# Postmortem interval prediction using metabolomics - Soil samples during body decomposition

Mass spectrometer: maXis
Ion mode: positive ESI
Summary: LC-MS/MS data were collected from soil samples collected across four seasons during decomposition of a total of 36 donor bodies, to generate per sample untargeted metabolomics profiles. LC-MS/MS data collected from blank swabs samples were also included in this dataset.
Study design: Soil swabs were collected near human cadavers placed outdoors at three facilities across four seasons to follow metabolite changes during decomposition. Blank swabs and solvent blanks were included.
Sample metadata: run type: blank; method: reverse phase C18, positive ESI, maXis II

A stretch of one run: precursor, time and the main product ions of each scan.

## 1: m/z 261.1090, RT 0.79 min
[165.0960,3.0];[194.9343,3.9];[261.1052,100.0]

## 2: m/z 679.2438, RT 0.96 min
[337.1034,61.1];[338.1030,8.8];[365.1348,100.0];[366.1217,23.7];[367.1386,6.7]

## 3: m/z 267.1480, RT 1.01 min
[247.2110,45.1];[249.1256,100.0]

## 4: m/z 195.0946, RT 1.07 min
[125.1308,6.6];[188.9552,16.1];[190.1149,22.4];[195.0977,100.0]

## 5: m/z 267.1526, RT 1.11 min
[153.0616,58.6];[215.0234,46.0];[248.2333,100.0];[253.1193,33.3]

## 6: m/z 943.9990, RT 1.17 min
[248.9089,5.3];[281.1281,4.1];[283.1044,3.0];[337.1040,5.2];[433.9100,10.0];[621.9021,6.0];[633.2657,6.5];[656.9492,2.0];[657.0239,3.1];[663.1660,4.2];[689.9937,2.7];[695.2051,3.0];[771.0049,6.1];[886.4302,1.1];[902.0122,5.8];[939.8978,4.2];[940.9775,7.3];[943.9910,100.0]

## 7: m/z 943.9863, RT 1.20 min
[305.0338,55.6];[365.1489,32.0];[480.4651,70.9];[487.2669,55.6];[517.1949,50.0];[563.1854,68.1];[565.3748,43.1];[647.0353,65.3];[672.8963,51.4];[677.9734,77.8];[683.2141,100.0];[709.1812,50.0];[710.9208,36.1];[729.9170,48.6];[790.0135,57.0];[881.9070,37.5];[898.0446,54.2];[903.0892,43.1];[922.0190,51.4];[922.9893,23.6];[930.7257,23.6]

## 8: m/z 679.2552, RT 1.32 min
[337.0386,3.1];[337.1029,60.6];[338.1036,10.3];[365.1349,100.0];[366.0965,5.6];[366.1358,25.2];[367.1278,5.3]

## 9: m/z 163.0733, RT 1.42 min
[97.0315,91.4];[105.0307,100.0]

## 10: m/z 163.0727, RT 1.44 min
[105.0318,19.4];[163.0759,100.0]

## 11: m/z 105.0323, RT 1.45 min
[105.0305,100.0]

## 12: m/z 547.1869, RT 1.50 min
[233.0771,14.2];[337.1036,100.0];[338.1066,17.7];[339.0973,3.3];[339.1172,3.2]

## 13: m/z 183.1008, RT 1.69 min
[97.9605,30.7];[127.0748,5.2];[131.9778,25.9];[141.9326,7.8];[159.9734,23.0];[183.0968,100.0]

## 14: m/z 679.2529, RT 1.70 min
[337.1035,58.5];[338.0539,3.3];[338.1052,8.2];[339.1063,7.3];[365.0612,3.9];[365.1331,100.0];[366.1377,19.3]

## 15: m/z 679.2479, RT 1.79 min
[337.0991,67.8];[338.1073,9.8];[365.1331,100.0];[366.1370,22.2]

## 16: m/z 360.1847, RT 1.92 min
[105.0338,21.0];[163.0007,6.6];[163.0746,100.0];[164.0599,14.9];[164.0834,8.2];[231.0526,5.2];[337.1741,3.5];[339.1177,4.0];[340.2861,6.9];[343.1459,5.0];[343.1774,4.0]

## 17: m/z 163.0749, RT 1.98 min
[105.0316,26.6];[163.0711,100.0]

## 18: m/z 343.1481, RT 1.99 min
[89.0222,4.4];[105.0333,18.2];[163.0309,7.5];[163.0742,100.0];[164.0751,19.5];[231.9966,3.3];[341.1727,3.7]

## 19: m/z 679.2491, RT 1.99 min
[337.0219,3.4];[337.0983,43.3];[338.1033,5.6];[365.0605,5.7];[365.1326,100.0];[366.1346,24.5]

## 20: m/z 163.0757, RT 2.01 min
[86.0841,8.8];[105.0340,33.9];[163.0731,100.0]

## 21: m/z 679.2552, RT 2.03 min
[337.0464,5.8];[337.1057,63.4];[338.0991,16.1];[365.0441,3.1];[365.1329,100.0];[366.1359,20.1]

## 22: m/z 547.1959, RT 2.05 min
[233.0784,18.6];[337.0144,4.1];[337.1036,100.0];[338.1098,13.8];[339.1010,3.1]

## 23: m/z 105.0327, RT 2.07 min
[95.0494,10.3];[105.0305,100.0]

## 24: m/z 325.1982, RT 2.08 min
[105.0321,12.1];[112.9807,10.4];[135.0775,11.6];[135.1128,19.2];[214.9965,13.5];[215.0240,12.3];[238.0376,21.0];[265.2523,10.4];[284.0898,14.7];[285.2781,26.2];[295.9331,4.3];[303.2610,20.6];[305.1489,17.7];[323.2255,4.0];[325.1945,100.0]

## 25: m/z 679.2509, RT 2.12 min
[337.1012,53.4];[338.1021,9.8];[365.1329,100.0];[366.1408,16.7]

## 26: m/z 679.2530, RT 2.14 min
[337.1033,52.6];[338.0695,5.0];[338.1088,13.3];[365.1327,100.0];[366.1345,27.7]

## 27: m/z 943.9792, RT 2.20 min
[233.0650,6.3];[275.0138,4.7];[306.8802,2.8];[318.0034,3.8];[321.9185,6.3];[322.0808,1.7];[325.0035,1.2];[328.8518,1.9];[330.9474,1.5];[337.1032,2.8];[386.9617,2.9];[395.8241,3.6];[436.9458,1.9];[454.9429,2.9];[457.8192,3.0];[532.6957,2.3];[545.9695,2.4];[580.7130,3.1];[620.8471,3.1];[621.9174,2.5];[635.3259,4.4];[664.3190,4.0];[677.8922,1.7];[759.0078,3.2];[789.9962,1.1];[834.1992,1.5];[890.5790,1.5];[902.0362,2.3];[935.5887,2.6];[940.9614,3.5];[943.9818,100.0]

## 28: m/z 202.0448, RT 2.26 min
[102.0349,63.3];[105.0323,100.0];[125.0842,47.7];[178.9912,42.2];[191.0204,32.0]

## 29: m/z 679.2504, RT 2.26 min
[337.0196,4.4];[337.1011,53.6];[338.1055,7.5];[365.1341,100.0];[366.0744,4.8];[366.1423,18.6]

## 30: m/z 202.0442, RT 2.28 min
[97.0970,16.5];[100.0692,10.7];[115.9856,12.8];[184.9951,11.8];[185.1247,11.2];[186.2012,14.3];[188.1250,15.1];[202.0452,100.0]

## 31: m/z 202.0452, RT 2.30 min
[125.1001,17.0];[147.0684,15.2];[184.0944,12.8];[188.1287,17.0];[202.0477,100.0]

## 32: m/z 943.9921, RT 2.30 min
[150.9518,3.9];[212.7951,1.9];[233.0814,3.9];[245.8934,1.9];[301.1649,3.6];[314.8507,1.9];[377.8265,4.1];[414.9712,4.4];[480.4727,7.1];[490.2740,6.9];[523.8116,4.2];[529.1291,1.9];[531.8950,2.9];[545.9534,2.7];[559.9740,1.1];[565.9636,3.9];[657.9755,3.3];[677.7703,3.3];[732.8000,5.9];[795.0151,2.5];[892.6010,2.5];[902.0244,3.9];[921.9992,5.6];[940.1797,3.6];[941.9747,3.5];[943.9825,100.0]

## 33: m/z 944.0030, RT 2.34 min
[319.9050,4.6];[325.9159,5.4];[337.1104,1.4];[397.8175,2.5];[433.9049,6.8];[470.5161,2.2];[565.9020,8.0];[615.1304,3.6];[677.9752,4.9];[679.6185,4.2];[707.0843,4.3];[733.9174,4.9];[787.1237,3.4];[804.7475,4.0];[901.0744,2.8];[901.9913,2.6];[923.0832,3.8];[941.3990,8.0];[944.0013,100.0]

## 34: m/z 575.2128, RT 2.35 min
[151.0335,6.0];[214.9679,6.3];[233.0036,4.2];[233.0817,5.8];[243.0550,4.2];[259.1013,5.3];[261.0376,7.1];[261.0576,8.1];[261.1061,54.5];[261.3201,3.4];[262.1154,6.7];[336.1158,3.3];[336.9830,3.7];[337.0417,7.4];[337.1012,95.6];[338.1122,19.4];[339.1125,6.4];[365.1310,100.0];[366.0951,5.1];[366.1391,25.5];[367.1030,5.3];[373.0703,3.1];[378.1194,3.8]

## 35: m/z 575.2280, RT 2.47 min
[210.8979,8.1];[233.0645,5.3];[233.0804,7.4];[234.0899,9.7];[243.0511,5.0];[250.8842,4.3];[260.9492,5.7];[261.1109,95.4];[262.0836,5.3];[262.1107,5.0];[268.1592,6.8];[286.9276,5.0];[301.0059,4.3];[331.1923,3.7];[337.0107,10.7];[337.1030,95.8];[337.3612,3.1];[338.0304,3.8];[338.1017,29.6];[339.1288,9.2];[341.1734,5.9];[341.2620,3.8];[356.0375,5.7];[364.9909,5.2];[365.0421,5.4];[365.1280,100.0];[366.0617,7.2];[366.0976,9.9];[366.1361,24.4];[396.7784,9.6];[413.1608,3.7];[419.9661,4.9];[463.9453,4.3];[540.1480,5.5];[545.1544,6.4];[557.1395,3.8]

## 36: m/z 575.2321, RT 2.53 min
[163.0730,6.4];[198.1059,3.3];[206.0358,4.5];[227.1283,4.9];[233.0512,5.0];[233.0763,11.9];[234.0719,7.3];[234.0941,4.6];[261.0627,7.6];[261.1037,36.7];[262.1047,10.7];[265.1321,3.9];[294.9332,3.4];[321.2080,3.1];[337.0262,6.0];[337.1016,100.0];[338.1064,9.1];[339.1103,4.6];[365.0058,3.3];[365.0412,4.6];[365.1336,91.0];[366.1120,8.9];[366.1411,16.9];[367.1405,3.4];[379.1387,3.2];[381.0568,3.2];[483.2984,5.6];[528.2744,3.0];[531.3038,7.2]

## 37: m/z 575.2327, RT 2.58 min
[233.0681,5.4];[233.0948,5.4];[259.0892,3.2];[261.1089,25.5];[262.1180,6.8];[265.1411,3.4];[337.0461,6.0];[337.1025,62.5];[338.1119,12.9];[346.9052,3.9];[365.0289,4.5];[365.1344,100.0];[366.1274,5.8];[367.1434,3.2];[381.1383,3.1]

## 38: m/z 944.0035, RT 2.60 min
[155.0237,1.9];[191.0653,7.4];[244.7553,1.9];[318.8549,4.1];[321.9027,4.4];[341.9123,5.2];[341.9472,1.9];[365.1349,1.6];[366.7162,2.5];[411.9163,3.5];[424.4924,7.7];[425.0820,4.0];[455.0740,4.3];[507.4814,5.4];[571.8447,1.3];[638.2021,4.7];[663.1235,3.0];[677.9524,3.1];[688.9125,3.3];[775.0090,4.4];[808.8776,3.8];[828.8109,3.2];[863.1166,3.5];[901.9698,1.7];[943.9957,100.0]

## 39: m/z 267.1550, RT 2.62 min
[156.1312,3.0];[160.9922,10.7];[172.8188,3.6];[215.0215,9.9];[242.9782,13.9];[263.0756,9.3];[265.2557,8.3];[267.1539,100.0]

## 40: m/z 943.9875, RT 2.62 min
[166.8936,10.1];[316.8162,7.0];[423.8580,2.5];[428.8766,8.4];[453.9197,4.5];[472.9669,4.6];[545.9370,5.9];[645.4751,4.7];[663.3768,3.1];[677.9861,2.5];[732.6562,3.8];[733.2267,5.2];[790.7883,4.6];[800.5873,5.2];[872.5604,3.5];[902.0067,4.5];[902.9739,3.1];[943.9835,100.0]
